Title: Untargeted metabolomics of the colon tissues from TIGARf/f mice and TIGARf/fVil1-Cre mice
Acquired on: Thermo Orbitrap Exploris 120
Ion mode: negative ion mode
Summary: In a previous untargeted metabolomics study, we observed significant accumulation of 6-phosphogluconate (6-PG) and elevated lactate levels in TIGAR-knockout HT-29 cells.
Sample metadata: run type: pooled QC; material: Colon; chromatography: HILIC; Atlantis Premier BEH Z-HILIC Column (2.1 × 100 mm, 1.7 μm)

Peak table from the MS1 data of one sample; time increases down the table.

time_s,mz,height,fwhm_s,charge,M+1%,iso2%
48,217.035,4.3e5,12,-,-,-
48,217.018,1.9e6,3,1,12,7
48,112.052,7.0e5,2,-,-,-
48,112.017,4.6e5,4,-,-,-
49,189.034,1.4e6,4,1,6,5
49,233.013,1.6e6,4,-,-,-
50,146.908,1.3e6,2,-,-,-
50,146.966,1.4e6,2,-,-,-
50,178.880,1.0e6,3,-,-,-
50,157.901,7.2e5,2,-,-,-
50,115.076,7.2e5,2,-,-,-
50,101.061,7.2e5,4,-,-,-
50,180.879,5.0e5,3,-,-,-
50,232.859,4.8e5,2,-,-,-
51,188.002,1.4e6,2,-,-,-
51,203.997,1.1e6,5,1,9,5
51,112.052,6.9e5,5,-,-,-
52,171.103,6.5e5,2,-,-,-
54,171.103,6.2e5,7,-,-,-
54,409.286,5.2e5,34,-,-,-
55,233.013,2.8e6,3,1,10,4
55,257.078,1.0e6,14,-,-,-
55,129.056,9.5e5,4,-,-,-
55,146.966,2.2e6,14,-,-,-
55,311.223,8.2e5,7,1,26,-
55,112.052,6.7e5,11,-,-,-
55,227.067,4.3e5,12,1,15,-
55,178.054,4.1e5,5,-,-,-
55,231.064,7.3e5,8,-,-,-
56,212.020,5.4e5,4,-,-,-
56,199.997,9.7e5,6,-,-,-
56,489.283,6.0e5,23,-,-,-
56,145.087,5.0e5,5,-,-,-
56,157.087,7.3e5,7,-,-,-
57,153.982,6.8e5,1,-,-,-
57,153.982,8.9e5,2,-,-,-
58,165.056,4.5e5,3,-,-,-
59,168.989,2.6e6,7,-,-,-
59,89.024,7.6e5,2,-,-,-
59,131.071,5.7e5,3,-,-,-
